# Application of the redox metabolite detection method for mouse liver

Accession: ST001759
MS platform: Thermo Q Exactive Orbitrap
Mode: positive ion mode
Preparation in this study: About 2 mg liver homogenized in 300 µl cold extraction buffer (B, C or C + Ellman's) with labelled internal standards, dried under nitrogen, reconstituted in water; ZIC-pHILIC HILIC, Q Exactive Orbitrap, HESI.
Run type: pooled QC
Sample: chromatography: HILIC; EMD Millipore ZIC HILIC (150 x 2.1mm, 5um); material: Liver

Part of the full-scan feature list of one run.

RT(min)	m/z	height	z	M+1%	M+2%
5.88	313.052	3.4e5	-	-	-
5.90	204.123	1.0e8	1	10	1
5.90	137.046	3.2e7	1	0	-
5.90	269.088	1.0e7	1	10	2
5.90	74.096	7.0e6	-	-	-
5.90	314.145	1.0e6	1	15	-
5.90	292.073	8.2e5	1	17	-
5.90	138.043	5.1e5	-	-	-
5.95	559.150	1.6e6	1	26	8
5.95	141.066	5.4e5	-	-	-
5.98	291.070	7.4e6	-	-	-
5.98	307.043	2.4e6	1	12	7
5.98	138.049	1.8e6	1	3	-
5.98	118.120	4.4e5	-	-	-
5.98	321.202	4.1e5	-	-	-
5.98	130.086	3.1e5	-	-	-
5.98	537.168	2.8e5	-	-	-
6.00	132.102	5.0e6	-	-	-
6.00	118.081	1.7e6	-	-	-
6.00	118.080	4.9e5	-	-	-
6.03	150.058	1.8e6	-	-	-
6.03	86.096	1.6e6	-	-	-
6.03	118.052	5.6e5	-	-	-
6.03	139.119	4.0e5	-	-	-
6.08	118.086	2.9e8	1	0	-
6.08	119.090	1.7e7	1	2	1
6.10	235.165	2.5e6	1	10	-
6.13	118.090	1.4e6	1	12	99
6.13	118.092	6.7e5	-	-	-
6.13	257.147	4.6e5	1	11	-
6.13	118.093	3.5e5	-	-	-
6.15	150.058	3.0e6	1	7	6
6.15	118.091	2.2e6	1	8	62
6.15	118.096	3.3e5	-	-	-
6.18	118.083	2.3e6	1	8	5
6.18	133.032	7.3e5	-	-	-
6.18	156.072	6.3e5	-	-	-
6.20	188.071	2.8e6	1	14	-
6.20	211.069	1.3e6	1	9	-
6.20	118.052	5.9e5	-	-	-
6.23	189.087	5.5e6	1	9	-
6.23	74.097	5.1e6	-	-	-
6.23	205.097	2.4e6	1	13	-
6.23	130.050	2.4e6	-	-	-
6.23	172.060	9.3e5	1	12	-
6.23	234.145	3.7e5	-	-	-
6.28	248.149	1.1e7	1	11	1
6.38	139.050	3.9e5	1	8	-
6.53	138.055	7.5e6	1	8	1
6.55	157.061	3.4e6	1	6	1
6.70	130.159	1.1e6	-	-	-
6.80	74.096	5.5e6	-	-	-
6.80	204.134	8.5e5	1	10	-
6.83	130.159	1.2e6	-	-	-
6.93	104.071	3.5e6	1	4	-
6.93	128.954	4.0e5	-	-	-
6.93	148.097	3.7e5	-	-	-
7.03	130.159	1.2e6	-	-	-
7.03	302.160	3.7e5	-	-	-
7.03	368.094	3.4e5	1	13	9
7.05	304.175	3.6e6	1	15	2
7.05	170.093	2.6e6	1	8	2
7.05	130.086	1.0e6	1	6	-
7.05	72.081	9.8e5	1	5	-
7.05	124.087	3.5e5	-	-	-
7.05	120.066	2.8e5	-	-	-
7.21	786.164	8.1e5	1	35	9
7.21	284.099	3.2e5	1	11	-
7.33	276.195	5.3e5	-	-	-
7.33	166.072	4.7e5	-	-	-
7.33	240.109	4.6e5	-	-	-
7.41	116.071	2.1e7	1	0	-
7.41	74.096	7.8e6	-	-	-
7.41	117.074	1.3e6	1	2	-
7.41	133.061	5.3e5	1	5	-
7.41	70.065	4.1e5	1	10	-
7.41	115.050	3.9e5	-	-	-
7.41	588.110	3.1e5	1	18	-
7.43	122.084	1.8e6	-	-	-
7.46	291.105	4.3e5	1	11	-
7.48	136.076	8.3e5	1	11	-
7.48	123.044	3.5e5	1	10	-
7.51	182.081	4.3e6	1	10	-
7.51	307.065	1.1e6	1	11	-
7.51	192.108	4.5e5	-	-	-
7.53	153.041	1.2e6	1	7	-
7.53	285.083	1.1e6	1	13	-
7.53	160.097	1.0e6	1	9	-
7.53	165.055	1.0e6	1	12	-
7.53	189.123	3.3e5	1	10	-
7.56	334.186	7.1e5	1	17	-
7.56	330.140	4.2e5	1	13	-
7.58	236.014	3.7e5	-	-	-
7.61	218.113	3.2e5	-	-	-
7.66	74.096	7.8e6	-	-	-
7.66	238.099	1.3e6	1	17	44
7.66	130.159	1.3e6	-	-	-
7.66	221.111	5.5e5	-	-	-
7.66	224.084	4.0e5	1	12	-
7.71	143.082	1.0e6	1	7	-
7.73	146.081	1.4e6	1	7	-
7.76	162.112	2.2e7	1	8	-
7.76	161.092	5.1e5	1	8	-
7.83	290.159	3.6e6	1	14	2
7.83	114.091	7.7e5	-	-	-
7.86	371.113	3.3e5	1	17	-
7.88	162.112	9.4e7	1	8	-
7.88	160.133	7.8e6	-	-	-
7.88	146.118	1.8e6	-	-	-
7.91	418.157	8.6e5	1	17	-
7.91	243.109	3.8e5	1	10	-
7.91	190.107	2.9e5	-	-	-
7.93	163.110	3.2e5	-	-	-
7.96	162.107	7.2e5	-	-	-
7.96	162.105	7.2e5	-	-	-
7.96	164.116	4.8e5	-	-	-
7.96	162.103	2.9e5	-	-	-
7.98	810.132	8.1e5	1	28	10
8.03	160.133	1.1e7	1	9	-
8.03	146.118	3.0e6	1	7	-
8.03	175.108	1.0e6	1	7	-
8.03	104.071	6.9e5	-	-	-
8.03	407.110	5.6e5	1	15	-
8.03	198.089	3.0e5	-	-	-
8.06	385.129	7.0e6	1	16	4
8.06	247.129	5.8e5	1	10	-
8.08	74.096	9.0e6	-	-	-
8.08	238.099	2.2e6	1	14	32
8.08	319.005	1.1e6	-	-	-
8.08	130.159	1.1e6	-	-	-
8.08	129.066	9.9e5	1	6	-
8.08	224.084	5.9e5	-	-	-
8.08	221.111	5.7e5	1	13	-
8.08	204.123	5.3e5	-	-	-
8.08	181.008	5.0e5	-	-	-
8.08	139.123	3.0e5	-	-	-
8.08	144.102	3.0e5	-	-	-
8.11	247.058	1.0e6	1	9	-
8.13	269.039	3.5e5	-	-	-
8.16	259.092	7.7e5	1	12	-
8.18	104.071	1.0e6	1	5	-
8.18	192.050	3.8e5	1	7	-
8.23	574.095	1.7e6	1	17	4
8.23	596.077	3.0e5	1	20	-
8.29	276.144	2.6e6	1	12	2
8.29	100.076	6.3e5	-	-	-
8.34	118.086	1.0e7	1	6	-
8.34	74.096	8.7e6	-	-	-
8.34	87.044	2.8e5	-	-	-
8.36	205.068	1.1e6	1	5	-
8.36	262.128	4.3e5	1	12	-
8.44	322.106	5.6e5	1	11	-
8.44	90.055	4.2e5	-	-	-
8.44	146.165	3.2e5	-	-	-
8.46	233.063	5.0e5	1	9	-
8.46	214.032	2.8e5	-	-	-
8.51	248.113	1.4e6	1	11	-
8.54	234.077	1.4e6	1	8	4
8.54	307.026	5.2e5	-	-	-
8.54	241.129	4.0e5	1	9	-
8.54	241.029	3.9e5	-	-	-
8.56	156.077	6.9e6	-	-	-
8.56	244.079	1.1e6	1	9	-
8.56	383.116	3.5e5	-	-	-
8.59	203.053	9.6e6	1	7	1
8.59	114.091	7.2e5	-	-	-
8.59	232.043	4.5e5	1	9	-
8.59	263.073	2.8e5	-	-	-
8.61	191.103	3.0e5	-	-	-
8.64	157.080	3.0e6	-	-	-
8.64	219.047	2.6e6	1	7	1
8.64	391.101	1.6e6	-	-	-
8.69	371.042	4.2e5	-	-	-
8.69	156.069	3.8e5	-	-	-
8.71	441.163	9.7e6	1	19	3
8.71	120.066	3.5e6	1	4	-
8.71	355.068	3.0e6	-	-	-
8.71	204.044	7.2e5	-	-	-
8.71	102.055	4.8e5	-	-	-
8.71	213.098	4.7e5	-	-	-
8.71	386.146	4.6e5	-	-	-
8.71	390.105	4.2e5	-	-	-
8.71	74.060	2.8e5	-	-	-
8.74	132.077	5.0e6	-	-	-
8.74	312.116	1.1e6	1	12	-
8.74	111.075	4.1e5	-	-	-
8.78	156.077	8.9e7	1	7	-
8.78	74.096	8.6e6	-	-	-
8.78	290.134	8.0e6	1	13	2
8.78	165.088	2.5e6	-	-	-
8.78	666.132	1.8e6	1	23	6
8.78	178.059	4.1e5	-	-	-
8.78	102.128	3.6e5	-	-	-
8.78	688.113	3.4e5	1	28	-
8.78	367.065	2.8e5	-	-	-
8.81	110.071	4.9e6	-	-	-
8.81	306.154	1.5e6	1	16	-
8.81	126.022	1.1e6	-	-	-
8.81	157.074	9.8e5	1	8	-
8.81	356.072	3.8e5	-	-	-
